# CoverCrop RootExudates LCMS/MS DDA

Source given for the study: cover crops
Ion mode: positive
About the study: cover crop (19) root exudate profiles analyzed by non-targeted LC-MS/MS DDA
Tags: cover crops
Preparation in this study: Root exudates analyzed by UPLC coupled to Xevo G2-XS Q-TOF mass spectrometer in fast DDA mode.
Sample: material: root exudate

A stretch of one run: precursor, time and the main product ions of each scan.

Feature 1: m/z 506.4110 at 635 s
TOP: 337.1743, 363.2675, 180.0657 | HIGH: 133.0956, 357.2887, 361.6748, 461.7750, 479.2613, 297.0316, 273.1046, 467.2994, 416.1556, 295.2057, 260.1077, 89.0602, 244.1663, 264.0284, 264.2039, 378.2299, 167.0335, 467.2773, 346.2010, 386.1681, 466.2188, 161.0889, 212.2146, 371.1546, 396.2376

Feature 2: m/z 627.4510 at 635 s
TOP: 133.0829, 89.0626 | HIGH: 257.2485, 133.0932, 177.1143, 71.0858 | MID: 210.0878, 213.2195, 538.4567, 221.1346, 131.0705, 472.1006, 85.1052, 613.3928, 169.1961, 542.2813, 586.7574, 284.1685, 397.2053, 301.2744, 385.1790, 99.1179, 262.1817, 622.6141, 214.0839, 257.2699, 346.9016, 541.8588

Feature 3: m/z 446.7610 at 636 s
TOP: 312.2758, 406.2643, 407.2144, 109.1124, 246.0437 | HIGH: 71.0799, 282.9868, 175.0804, 331.2671, 149.0280, 299.2781, 407.1726, 107.0809, 169.0359, 235.1389, 289.1707, 351.1787, 356.2099, 388.1495, 406.1054, 172.1411, 260.1309, 365.0077, 137.0949, 139.0874, 165.0510, 179.1100, 189.1687

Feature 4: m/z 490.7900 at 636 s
TOP: 367.8108, 273.1762, 451.1621, 350.2623, 451.3128 | HIGH: 272.0828, 366.2277, 409.0869, 235.9120, 361.1457, 390.3866, 395.1876, 225.0739, 424.2481, 205.1543, 469.4593, 295.0683, 353.2495, 195.0818, 211.1453, 261.0358, 299.1522, 317.2094, 431.2694, 133.0835, 175.1427

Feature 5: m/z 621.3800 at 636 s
TOP: 568.2862

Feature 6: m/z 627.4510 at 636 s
TOP: 133.0865, 89.0610 | HIGH: 177.1093 | MID: 117.0900, 85.1021, 223.1650, 301.2738, 446.3009, 177.1197, 265.2644, 169.1980, 455.2333, 586.3791, 543.3085, 534.3437, 257.2515, 569.2816, 454.1051, 549.3669, 87.0472, 565.3292, 90.0677, 151.0950, 158.0889, 323.2558, 329.2104, 612.6837, 146.0907

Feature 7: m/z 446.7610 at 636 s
TOP: 405.9854, 430.2947, 144.0638, 239.1907, 220.0289, 406.2981, 171.1196, 348.2915, 301.1592, 302.1654, 386.0595, 93.0719, 133.0814, 267.1302, 123.0421, 194.1159, 374.1693 | HIGH: 165.1759, 428.3259, 194.0880, 328.1713, 407.0988, 428.1620, 432.1708, 179.0674, 320.1331, 373.1266, 406.1176

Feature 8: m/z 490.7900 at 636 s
TOP: 335.2362, 226.9904, 412.3034, 225.0679, 187.0867, 89.0659, 451.2034 | HIGH: 98.0641, 292.2235, 465.7863, 59.0604, 449.2432, 341.0747, 373.3082, 448.2808, 125.0430, 177.0208, 404.2893, 443.3094, 242.9057, 330.1671, 205.0498, 210.0740, 223.0755, 251.1434, 292.1217, 322.0799, 358.1083

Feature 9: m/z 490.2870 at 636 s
TOP: 158.9970, 83.0862, 343.0223, 473.2891, 315.1752

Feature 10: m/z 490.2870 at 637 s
TOP: 80.0565, 145.0393, 153.0554

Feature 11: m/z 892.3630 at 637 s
TOP: 892.3600 | LOW: 883.3624, 554.3159

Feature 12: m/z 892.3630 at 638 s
TOP: 892.3591 | LOW: 711.2756, 840.8442

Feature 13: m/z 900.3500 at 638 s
TOP: 900.3461 | LOW: 576.2878, 583.2138, 762.7953, 661.3501, 880.1214, 678.6256, 763.8563, 816.6010, 276.1325, 892.5963, 595.1266, 785.1097, 864.1874, 487.1590, 741.5160, 860.0506, 866.4268, 878.5898, 469.1253, 806.1975, 859.2096, 883.9808, 888.4276, 608.2486, 848.3320, 267.1346, 367.1267

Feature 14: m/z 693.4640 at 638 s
TOP: 693.4630 | MID: 427.2628, 612.3154, 329.1457, 539.2870, 199.0616, 376.2560, 536.4502, 651.3755, 295.2255, 603.3821, 625.8225, 133.0863, 613.0370, 469.3254, 235.1681, 371.2209, 580.1885, 633.4231, 647.3685, 675.4594, 483.3627, 561.8573, 596.4729, 611.2137, 612.1905, 653.8240, 432.0842

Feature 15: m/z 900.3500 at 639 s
TOP: 900.3502 | MID: 696.6221, 883.5143 | LOW: 880.3727, 860.9279, 618.2926, 453.1625, 806.8115, 610.3188, 585.6519, 659.2139, 772.7609, 860.4813, 599.2279, 620.8182, 861.1768, 701.5851, 782.6473, 660.5992, 855.0378, 401.0598, 818.9678, 82.0723, 285.2370, 674.9127, 812.4227, 840.9427, 345.1481

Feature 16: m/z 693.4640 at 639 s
TOP: 551.3956, 207.1863, 468.9216, 520.3400, 594.1988, 666.4224, 255.0967, 185.0757, 355.3557, 643.9039 | HIGH: 306.2596, 509.2468, 563.1660, 493.6745, 625.8047, 676.4506, 135.0775, 375.2878, 658.5411, 381.0883, 407.2065, 653.2165, 266.0878, 548.7198, 675.4073, 299.2027, 552.3890, 597.2045

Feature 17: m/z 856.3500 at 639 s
TOP: 856.3510 | LOW: 813.8445, 763.3002, 401.1171, 632.2424, 492.3042, 727.8165, 718.2725, 637.2756, 483.6993, 470.7086, 281.0942, 813.3372, 834.4387

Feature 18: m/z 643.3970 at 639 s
TOP: 576.3004, 509.4417, 416.1435, 308.1919 | HIGH: 576.2850, 112.9018, 229.0663, 575.2839, 593.7748, 625.4857, 175.1268, 447.3004, 474.5798, 480.9301, 564.3311, 602.3865, 459.2812, 624.3782, 107.0907, 371.2199, 133.0921, 556.9972, 140.0731, 520.2106, 521.1830, 333.2437, 448.2160, 257.1968

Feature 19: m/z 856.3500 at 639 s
TOP: 856.3511 | LOW: 367.1318, 804.3293, 367.1524, 761.2982, 770.8145, 770.8383, 684.2645, 739.4426, 455.1807, 625.2399, 813.8142, 625.2571, 813.3316, 550.1625, 533.8531, 629.2441, 804.8264, 633.9932, 561.3813, 814.8213, 539.2255, 582.4236, 814.3402, 615.0727, 785.8672

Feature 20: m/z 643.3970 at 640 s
TOP: 273.2493, 371.2242, 500.1407, 573.6226, 560.1936, 604.0781, 277.1273, 587.4200 | HIGH: 337.2392, 576.2737, 367.2001, 459.2461, 582.4753, 107.0897, 181.0483, 561.1158, 569.4418, 611.3251, 144.0669, 273.1793, 363.3192, 415.7593, 498.3597, 543.1527, 562.1231, 600.2277, 293.1734, 301.0589

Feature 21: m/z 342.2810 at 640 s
TOP: 246.0592, 279.2085, 342.2847, 259.1381 | HIGH: 326.1112, 93.0696, 232.1119, 277.1555, 260.1407, 263.1004, 313.2641, 301.0712, 286.1172, 223.1442, 275.1549, 163.9738 | MID: 270.9896, 135.1107, 295.1455, 116.9680, 198.0878, 234.1833, 324.2898

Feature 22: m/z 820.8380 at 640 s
TOP: 820.8421 | MID: 753.5427, 359.8002, 593.2802 | LOW: 221.1606, 553.2276, 734.8184, 639.7717, 399.1301, 698.9555, 459.7852, 581.3326, 698.3943, 485.2072, 727.8052, 557.3881, 618.2661, 228.1028, 769.3089, 135.0832, 578.1174, 734.7836, 737.4835, 573.1340, 731.3075, 262.1858, 496.8879, 575.2773

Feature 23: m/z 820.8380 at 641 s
TOP: 820.8406 | MID: 575.2769 | LOW: 407.1153, 783.2846, 596.2639, 775.3922, 676.2845, 793.4442, 622.5833, 218.1540, 482.7198, 550.9668, 553.2282, 546.2518, 766.4926, 281.0988, 725.7847, 599.3713, 399.3805, 639.2507, 543.2687, 605.6776, 726.2935, 764.4618, 768.8174, 801.8716, 223.1075, 443.1622

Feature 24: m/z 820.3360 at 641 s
TOP: 820.3350 | MID: 799.5285, 762.2643 | LOW: 695.8533, 813.3954, 451.3185, 658.2648, 416.1172, 768.3236, 553.2244, 601.2946, 788.3323, 442.0695, 459.3200, 779.9397, 531.1951, 689.9787, 777.3117, 329.1405, 677.8233, 739.3466, 760.2543, 287.1316, 489.1679, 574.8774, 736.3752, 758.5031, 776.3679

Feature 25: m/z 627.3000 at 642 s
TOP: 540.3102, 276.0161, 577.6924, 201.1575 | HIGH: 570.2799, 277.2163, 541.3337, 192.1075, 333.2689, 553.2758, 586.4142, 587.1974, 587.2520, 412.0910, 547.2921, 366.3109, 499.2905, 213.1245, 257.1933, 301.1723, 342.0483, 349.2271, 519.2299, 541.8188, 545.1243, 609.4529, 271.8780, 465.2123

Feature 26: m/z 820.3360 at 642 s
TOP: 820.3384 | MID: 757.3426, 693.9291, 453.1595, 336.8795, 691.2900, 739.2725, 777.3987, 595.6577 | LOW: 264.1937, 633.3251, 793.6818, 440.2654, 557.2906, 564.6345, 602.8303, 573.1599, 652.6839, 752.5281, 780.4069, 628.3291, 730.6339

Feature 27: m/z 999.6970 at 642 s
TOP: 999.6822 | MID: 135.0830 | LOW: 777.8919, 894.5380, 631.3644, 936.6923, 631.3107, 969.7964, 589.4174, 906.4138, 832.0226, 667.9592, 897.9761, 915.0245, 934.9790, 917.9926, 959.8652, 983.2955

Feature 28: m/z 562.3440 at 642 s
TOP: 255.1828, 163.9566, 457.3424, 353.2108, 539.8563 | HIGH: 499.3097, 67.0536, 268.9301, 395.9275, 481.2371, 363.0771, 294.2181, 308.9195, 230.1548, 472.1862, 137.0966, 263.2042, 320.1274, 410.2125, 423.2886, 480.1763, 522.2435, 366.2711, 481.3721, 80.9492, 125.1199, 175.1299, 281.0551

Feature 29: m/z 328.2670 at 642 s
TOP: 328.2622 | MID: 160.9895, 291.1922, 109.1031, 217.0740, 266.1184, 288.2021, 213.0781, 202.8768, 241.1046, 293.2128, 175.1301, 144.9337, 229.1044, 121.0980, 187.1438, 251.1756, 288.1886, 229.8690, 259.0782, 145.1065, 119.0177, 156.9740, 225.1719, 231.0824, 275.1039, 313.1084, 324.1362

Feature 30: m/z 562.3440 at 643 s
TOP: 562.3380 | HIGH: 428.1405, 358.3136, 385.2888, 514.3428, 138.0872, 151.1192, 445.2124, 430.0546, 501.3031, 261.0985, 394.3658, 404.2119, 433.2701 | MID: 228.1954, 385.1937, 499.3380, 521.2410, 297.2576, 528.3800, 544.4013, 184.0670, 303.1926, 307.0033, 345.1694, 530.8531, 289.1661, 345.0098

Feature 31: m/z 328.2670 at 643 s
TOP: 81.0745, 240.0921, 245.1996, 282.1333 | HIGH: 265.1866, 168.0920, 213.0790, 310.1603, 287.0487, 268.1207, 120.0871, 228.0949, 263.0859 | MID: 136.0525, 203.0511, 240.1160, 287.1694, 93.0429, 245.8892, 246.1405, 285.2176, 146.0591, 182.0039, 275.1956, 278.1120, 286.1394, 79.0485, 117.0387

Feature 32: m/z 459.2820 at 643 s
TOP: 459.2800, 207.1506, 414.4095, 239.2365, 278.6912, 382.2020, 441.3256 | HIGH: 217.0579, 398.2403, 441.4352, 419.1653, 339.2953, 167.0355, 374.3121, 355.2527, 313.0641, 213.1667, 109.1020, 261.1437, 442.2950, 141.0997, 161.1368, 236.1966, 242.8428, 163.1489, 263.1080, 297.1581, 326.9848

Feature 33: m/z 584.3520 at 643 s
TOP: 538.3306, 98.9567, 469.2451, 577.1165, 336.3321, 251.1734 | HIGH: 388.0785, 536.7398, 357.1491, 219.1409, 444.6805, 133.0873, 304.1961, 490.3078, 198.9801, 252.0243, 362.2180, 307.1597, 430.1510, 504.2971, 322.1146, 331.0802, 463.8365, 535.2767, 327.1612, 450.2449, 566.4296, 361.9598

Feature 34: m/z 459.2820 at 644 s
TOP: 419.2184 | HIGH: 296.2337, 207.1197, 245.1144, 367.1799, 398.3192, 208.1419, 219.1365, 219.0751 | MID: 108.0885, 156.0814, 297.1665, 107.0789, 222.1839, 319.8112, 332.1085, 403.2294, 419.0026, 127.1088, 413.3006, 102.0891, 159.0770, 184.8849, 215.1393, 240.8743, 241.1538, 242.1122, 257.0982

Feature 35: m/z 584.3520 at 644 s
TOP: 584.3533 | HIGH: 566.3918, 375.2761, 566.5676 | MID: 466.2643, 425.2208, 503.3375, 521.7228, 165.0949, 227.1761, 401.2088, 501.2878, 300.9452, 348.9973, 109.1037, 503.4008, 155.0301, 329.9835, 399.2518, 502.3982, 512.0844, 529.2524, 566.3773, 263.2296, 394.9684, 499.3593, 541.2968, 100.1129

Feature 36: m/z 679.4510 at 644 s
TOP: 679.4592 | MID: 585.2759, 447.2659, 135.0886, 184.0748, 284.1909, 124.9997, 639.3564, 510.1413, 384.6638 | LOW: 342.2268, 524.9503, 375.3115, 245.1274, 451.2175, 662.1587, 305.2599, 415.0340, 305.2173, 592.2078, 599.2191, 645.8367, 401.4081, 452.1833, 558.2160, 634.3268, 639.0192, 657.9317

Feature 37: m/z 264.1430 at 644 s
TOP: 207.1042, 236.1463, 249.1477 | HIGH: 222.1285, 208.1028, 221.1185, 116.0563, 207.0932, 234.1189, 250.1523, 149.0220, 248.1410, 85.1050, 234.1354, 181.1038, 220.1159, 249.0629 | MID: 264.1432, 194.1103, 97.0647, 133.0666, 236.1251, 83.0632, 180.0872, 194.1011, 207.0223, 223.0958, 221.0402

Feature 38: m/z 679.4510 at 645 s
TOP: 679.4599 | HIGH: 184.0720 | MID: 184.0829, 585.2531, 639.3146, 135.0770, 594.2146, 546.2529, 640.2379 | LOW: 396.1818, 367.1350, 402.1176, 468.3130, 621.2639, 451.2229, 611.2336, 673.7220, 280.1555, 532.3020, 619.4483, 659.1894, 420.2342, 385.1715, 550.2436, 561.2030, 598.9702, 369.0213, 380.3755

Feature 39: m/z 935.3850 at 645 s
TOP: 935.3775 | LOW: 804.8340

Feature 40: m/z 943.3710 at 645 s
TOP: 943.3649 | LOW: 823.9955, 612.3779, 694.7827, 895.8312, 241.0966, 800.9556, 720.5192, 173.0843, 467.3747, 844.7457, 716.1784, 814.3073, 320.8534, 525.3295, 899.8054, 625.2285, 923.7796, 855.0372, 809.3052, 875.0957, 477.3306, 617.3951, 728.5087, 805.8023, 64.9770, 470.6588, 585.3619

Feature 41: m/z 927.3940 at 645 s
TOP: 927.3876 | LOW: 873.5250, 455.1358, 909.5215, 474.1674, 831.8420, 891.1080, 229.1399, 480.1893, 640.2780, 793.2798, 846.8367, 887.7918, 600.5161, 782.1770, 804.8747, 915.2104, 668.1682, 143.1029, 484.2386, 540.3435, 700.2664, 707.0032, 788.3051, 809.3770, 882.1188, 887.2997

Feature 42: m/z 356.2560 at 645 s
TOP: 254.8687, 136.1269, 164.1478, 284.1684, 190.1152, 245.1007, 121.1065 | HIGH: 316.2735, 315.2344, 95.0870, 81.0691, 152.0318, 297.3180, 339.2005, 313.2316, 316.1605, 356.2578, 129.0748, 135.1149, 143.0869, 242.0830, 316.2551, 77.0063, 103.0174, 207.0973, 215.0514, 255.1205, 281.1283

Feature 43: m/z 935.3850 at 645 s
TOP: 935.3780 | LOW: 281.1003

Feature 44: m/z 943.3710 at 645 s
TOP: 943.3651 | LOW: 814.3105, 856.0739, 742.7138, 503.7416, 872.4545, 757.5486, 676.2654, 915.4547, 231.0093, 849.3412, 853.8969, 796.1061, 628.9009, 685.2751, 868.7551, 583.8080, 685.7590, 939.4666, 155.0705, 899.3372, 345.1531, 692.0016, 771.7776, 819.5195, 901.3848, 903.9442, 431.1833

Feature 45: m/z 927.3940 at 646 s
TOP: 927.3852 | MID: 834.2169, 722.3915 | LOW: 657.9424, 712.1315, 809.1438, 765.9731, 658.1823, 827.6201, 661.6857, 510.1530, 690.7079, 874.3710, 481.2343, 793.2897, 794.3329, 910.5010, 462.2691, 476.1855, 587.7527, 118.8511, 711.2237, 842.3178, 859.0322, 712.2974, 809.3380, 844.9479, 896.7877

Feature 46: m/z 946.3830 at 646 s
TOP: 946.3713 | MID: 733.2628, 817.7625, 475.1530, 774.8120, 929.5760, 572.7057 | LOW: 929.6393, 519.2938, 752.2080, 901.4260, 722.7756, 550.0782, 561.1783, 819.2908, 867.7793, 539.1981, 774.3082, 882.9229, 734.2416, 937.4981, 561.6271, 824.1031, 625.2463, 774.7811, 734.2747, 793.4987, 904.3824

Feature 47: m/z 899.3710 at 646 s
TOP: 899.3705 | LOW: 826.4995, 863.8707, 776.9587, 535.3032, 854.2488, 872.4338, 847.3561, 774.6542, 817.2378, 543.2997, 623.2834, 720.4064, 729.3178, 769.0688, 487.2433, 761.3376, 386.2550, 726.3085, 847.8204, 858.9540, 568.3889, 770.3232, 135.0829, 444.9570, 607.9015, 779.8031, 804.8510

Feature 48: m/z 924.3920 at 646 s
TOP: 539.1935 | HIGH: 676.4211, 361.1808, 155.0694, 730.2336 | MID: 653.6521, 346.1486, 849.3328, 774.3467, 155.0530, 213.1454, 903.4792, 924.3976, 385.1440, 876.5751, 69.0298, 174.0273, 175.0360, 328.1371, 590.2360, 678.4969, 828.3315, 119.0475, 641.8468, 725.3105, 242.1122, 323.2612, 470.1898

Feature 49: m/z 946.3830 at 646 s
TOP: 817.3065 | HIGH: 774.7972, 647.2363, 897.5696, 731.7981, 217.1472, 817.8090 | MID: 595.3091, 774.2898, 628.6962, 649.7887, 701.1734, 718.7419, 743.1760, 583.1168, 586.1593, 475.1543, 846.0440, 918.8304, 904.8381, 905.3472, 928.5686, 707.2188, 733.2319, 853.3467, 906.0344

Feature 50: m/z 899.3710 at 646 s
TOP: 899.3696 | LOW: 578.9682, 560.3669, 813.4481, 240.8785, 135.0872, 385.1448, 512.8148, 804.8245, 539.1967, 779.3356, 471.1904, 665.9607, 502.4658, 771.3030, 816.3502, 818.9775, 319.2061, 598.3281, 881.5778, 839.5966, 409.7114, 542.2898, 770.8170, 858.8541, 127.9389, 679.1500, 707.0316

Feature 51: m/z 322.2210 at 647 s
TOP: 272.2584 | HIGH: 237.1487, 183.0810, 151.1501, 186.0994, 203.1814, 177.1598, 161.0800, 94.0684, 184.9411, 282.2915 | MID: 170.8352, 200.2021, 305.1288, 119.0872, 151.0878, 282.2578, 222.1183, 305.2122, 159.1079, 162.0428, 238.0669, 238.1575, 266.1500, 273.2529, 279.1831
